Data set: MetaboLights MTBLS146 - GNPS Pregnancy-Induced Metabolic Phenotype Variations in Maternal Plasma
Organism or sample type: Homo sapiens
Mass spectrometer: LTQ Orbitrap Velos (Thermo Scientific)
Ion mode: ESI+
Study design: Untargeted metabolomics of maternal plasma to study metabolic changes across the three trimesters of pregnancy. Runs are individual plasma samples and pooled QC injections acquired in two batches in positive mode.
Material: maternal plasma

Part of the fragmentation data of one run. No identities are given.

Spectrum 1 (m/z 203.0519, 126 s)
> (186.068,2)
> (185.139,41)
> (183.132,2)
> (175.121,7)
> (173.112,3)
> (172.221,100)
> (170.915,2)
> (159.172,3)
> (158.195,45)
> (143.092,65)
> (141.021,3)
> (140.040,4)
> (133.168,29)
> (126.094,9)
> (125.161,27)
> (116.064,33)
> (102.106,6)
> (88.064,30)
> (83.087,9)

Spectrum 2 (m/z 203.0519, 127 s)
> (185.090,75)
> (174.984,14)
> (172.937,4)
> (172.124,100)
> (160.147,3)
> (158.129,50)
> (143.058,95)
> (133.171,67)
> (130.104,6)
> (126.165,26)
> (125.156,20)
> (116.062,60)
> (113.147,6)
> (107.134,2)
> (83.051,7)

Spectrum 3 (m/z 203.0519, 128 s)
> (186.193,21)
> (185.076,58)
> (175.154,4)
> (172.127,100)
> (161.128,9)
> (158.100,50)
> (146.001,6)
> (143.039,79)
> (139.025,3)
> (133.160,36)
> (126.105,9)
> (125.152,34)
> (113.016,2)
> (63.066,4)

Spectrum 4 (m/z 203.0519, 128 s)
> (186.156,13)
> (185.174,44)
> (175.016,6)
> (172.163,84)
> (167.025,8)
> (158.188,46)
> (149.829,5)
> (143.023,100)
> (133.126,54)
> (129.940,3)
> (126.107,22)
> (125.149,66)
> (115.145,28)
> (104.052,6)
> (83.027,3)
> (79.072,5)
> (70.970,19)
> (70.075,3)
> (63.067,3)

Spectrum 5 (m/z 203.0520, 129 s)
> (185.883,12)
> (185.065,81)
> (175.197,8)
> (172.207,92)
> (161.017,6)
> (160.196,15)
> (159.188,5)
> (158.188,56)
> (143.153,100)
> (133.135,41)
> (128.089,4)
> (125.153,29)
> (116.870,2)
> (116.142,59)

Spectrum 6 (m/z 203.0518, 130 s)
> (188.205,3)
> (186.163,4)
> (185.067,100)
> (175.034,2)
> (172.170,99)
> (170.180,4)
> (150.010,3)
> (143.111,73)
> (141.105,2)
> (131.083,3)
> (130.128,3)
> (128.154,9)
> (86.098,3)

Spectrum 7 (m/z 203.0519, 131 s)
> (186.183,6)
> (175.008,11)
> (172.200,100)
> (171.084,14)
> (161.185,7)
> (158.134,71)
> (150.085,4)
> (145.936,3)
> (145.179,3)
> (144.114,3)
> (143.069,73)
> (131.176,5)
> (126.168,22)
> (113.058,9)
> (80.995,4)
> (70.099,9)

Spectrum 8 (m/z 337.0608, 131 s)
> (319.065,2)
> (293.129,11)
> (291.108,9)
> (279.158,62)
> (278.199,2)
> (277.228,2)
> (275.134,7)
> (261.099,2)
> (247.088,87)
> (235.075,3)
> (233.086,19)
> (221.072,11)
> (217.074,67)
> (213.169,3)
> (204.024,70)
> (203.089,100)
> (178.038,4)
> (175.057,20)
> (160.066,3)
> (146.034,5)
> (138.089,7)
> (132.025,8)

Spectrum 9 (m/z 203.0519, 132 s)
> (188.181,11)
> (186.914,3)
> (186.105,27)
> (185.125,84)
> (184.214,5)
> (175.111,8)
> (172.100,100)
> (171.024,2)
> (160.168,9)
> (159.119,11)
> (158.178,41)
> (150.112,4)
> (143.102,56)
> (140.138,3)
> (133.165,41)
> (129.137,8)
> (128.100,2)
> (126.154,28)
> (116.138,49)
> (115.148,13)
> (100.078,69)
> (72.046,2)
> (70.091,6)

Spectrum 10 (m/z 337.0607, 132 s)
> (319.253,2)
> (293.161,12)
> (291.140,10)
> (279.115,65)
> (278.148,2)
> (277.145,2)
> (275.127,6)
> (261.093,2)
> (247.124,90)
> (235.197,3)
> (233.118,21)
> (229.088,2)
> (221.105,12)
> (217.104,66)
> (213.102,2)
> (205.056,2)
> (204.043,75)
> (203.111,100)
> (189.099,2)
> (178.050,5)
> (175.083,25)
> (160.100,4)
> (146.072,5)
> (138.111,7)
> (132.045,7)

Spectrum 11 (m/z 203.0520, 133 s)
> (186.124,7)
> (185.083,100)
> (184.076,4)
> (175.080,12)
> (172.144,71)
> (167.187,5)
> (161.087,2)
> (160.113,7)
> (159.070,6)
> (158.086,52)
> (150.048,5)
> (145.037,4)
> (144.150,9)
> (143.079,20)
> (133.096,34)
> (125.132,16)
> (117.985,4)
> (116.053,52)
> (115.129,7)
> (107.120,4)
> (88.116,17)

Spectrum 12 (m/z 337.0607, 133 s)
> (319.152,2)
> (293.168,12)
> (291.141,10)
> (279.161,62)
> (278.177,3)
> (277.155,2)
> (275.181,6)
> (261.139,2)
> (247.156,90)
> (235.132,3)
> (233.135,19)
> (221.119,10)
> (217.119,62)
> (213.142,3)
> (204.056,69)
> (203.124,100)
> (178.090,4)
> (175.123,23)
> (160.101,3)
> (146.118,4)
> (138.140,7)
> (132.071,8)

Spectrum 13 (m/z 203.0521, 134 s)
> (186.131,20)
> (185.097,100)
> (175.081,13)
> (172.192,64)
> (160.155,23)
> (159.016,6)
> (158.141,38)
> (147.186,7)
> (146.082,7)
> (143.082,18)
> (133.158,34)
> (126.132,28)
> (125.165,38)
> (121.164,7)
> (119.136,3)
> (114.076,2)
> (113.073,7)
> (100.115,96)
> (93.074,2)
> (88.059,29)
> (70.085,3)

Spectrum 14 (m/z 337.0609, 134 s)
> (319.220,2)
> (293.110,13)
> (291.123,9)
> (279.143,64)
> (278.166,2)
> (277.130,3)
> (275.124,6)
> (247.106,88)
> (235.119,3)
> (233.119,20)
> (221.088,11)
> (217.095,63)
> (213.087,3)
> (204.041,68)
> (203.090,100)
> (178.017,4)
> (175.081,25)
> (160.075,3)
> (146.044,5)
> (138.096,7)
> (132.047,7)

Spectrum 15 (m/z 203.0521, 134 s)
> (188.147,4)
> (186.101,14)
> (185.133,100)
> (175.137,30)
> (172.143,67)
> (171.003,5)
> (161.120,3)
> (160.210,23)
> (159.105,19)
> (158.202,30)
> (157.131,11)
> (155.144,3)
> (150.018,4)
> (143.083,49)
> (130.164,5)
> (126.138,29)
> (125.137,41)
> (118.161,9)
> (117.021,2)
> (116.103,49)
> (115.040,15)
> (114.139,3)
> (113.120,6)
> (81.086,3)

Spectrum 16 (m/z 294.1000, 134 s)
> (248.152,10)
> (247.149,6)
> (161.056,75)
> (160.080,100)
> (133.057,8)
> (132.080,17)

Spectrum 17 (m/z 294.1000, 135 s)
> (248.150,10)
> (247.130,8)
> (161.059,58)
> (160.069,100)
> (133.090,8)
> (132.070,17)

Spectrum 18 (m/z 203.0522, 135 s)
> (188.208,4)
> (186.115,25)
> (185.091,100)
> (175.147,19)
> (172.103,45)
> (160.086,35)
> (159.098,3)
> (158.147,41)
> (150.148,3)
> (145.009,4)
> (143.114,47)
> (133.148,16)
> (131.127,6)
> (130.155,6)
> (126.158,22)
> (125.168,30)
> (121.119,4)
> (118.071,2)
> (116.115,34)
> (113.049,6)
> (100.107,73)

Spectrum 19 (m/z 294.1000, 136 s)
> (248.149,11)
> (247.145,6)
> (161.060,69)
> (160.081,100)
> (133.101,9)
> (132.083,17)

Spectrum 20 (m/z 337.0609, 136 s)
> (319.153,3)
> (293.184,14)
> (291.112,11)
> (279.146,67)
> (277.121,2)
> (275.173,8)
> (247.140,92)
> (235.133,3)
> (233.128,21)
> (221.138,11)
> (217.128,67)
> (213.178,3)
> (204.058,71)
> (203.107,100)
> (178.056,4)
> (175.086,26)
> (160.118,3)
> (146.070,4)
> (138.116,7)
> (132.086,7)

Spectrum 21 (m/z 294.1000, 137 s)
> (248.187,10)
> (247.145,7)
> (161.075,54)
> (160.071,100)
> (133.149,7)
> (132.099,17)

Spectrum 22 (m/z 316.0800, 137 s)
> (297.228,3)
> (271.186,32)
> (258.163,9)
> (255.272,7)
> (253.218,28)
> (240.284,3)
> (239.189,100)
> (225.190,14)
> (213.168,9)
> (212.123,3)
> (211.157,29)
> (207.127,8)
> (199.109,5)
> (197.091,2)
> (195.163,17)
> (183.114,5)
> (168.159,7)
> (156.169,16)
> (154.197,20)

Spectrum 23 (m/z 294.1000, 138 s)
> (248.166,10)
> (247.169,6)
> (161.079,65)
> (160.106,100)
> (133.122,8)
> (132.138,18)

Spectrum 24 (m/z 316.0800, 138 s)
> (297.169,3)
> (271.173,31)
> (258.159,6)
> (255.226,9)
> (253.225,29)
> (240.174,2)
> (239.186,100)
> (225.187,14)
> (213.181,8)
> (212.151,3)
> (211.152,30)
> (207.177,8)
> (199.124,4)
> (197.185,3)
> (195.138,18)
> (183.136,5)
> (168.187,7)
> (154.160,23)

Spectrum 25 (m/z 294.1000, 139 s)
> (248.128,8)
> (247.143,8)
> (161.048,58)
> (160.073,100)
> (133.111,7)
> (132.073,18)

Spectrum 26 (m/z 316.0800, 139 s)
> (297.155,3)
> (271.181,32)
> (258.190,6)
> (256.270,33)
> (255.226,7)
> (253.230,30)
> (239.189,100)
> (225.182,15)
> (213.188,9)
> (212.148,2)
> (211.173,28)
> (207.162,9)
> (199.138,4)
> (195.148,18)
> (183.127,4)
> (168.203,7)
> (156.187,16)
> (154.190,22)

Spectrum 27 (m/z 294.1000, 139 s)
> (248.137,11)
> (247.138,8)
> (161.045,67)
> (160.098,100)
> (133.080,8)
> (132.110,18)

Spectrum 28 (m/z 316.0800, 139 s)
> (297.192,3)
> (271.168,31)
> (258.207,4)
> (255.246,7)
> (253.249,28)
> (239.179,100)
> (225.174,15)
> (213.265,9)
> (212.136,2)
> (211.174,29)
> (207.195,8)
> (199.140,5)
> (195.166,19)
> (183.127,4)
> (168.104,8)
> (156.198,16)
> (154.183,23)

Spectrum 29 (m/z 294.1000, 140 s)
> (248.131,11)
> (247.158,6)
> (161.077,77)
> (160.110,100)
> (133.097,10)
> (132.129,18)

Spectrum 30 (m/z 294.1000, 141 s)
> (248.167,12)
> (247.164,5)
> (161.083,74)
> (160.140,100)
> (133.101,9)
> (132.110,18)
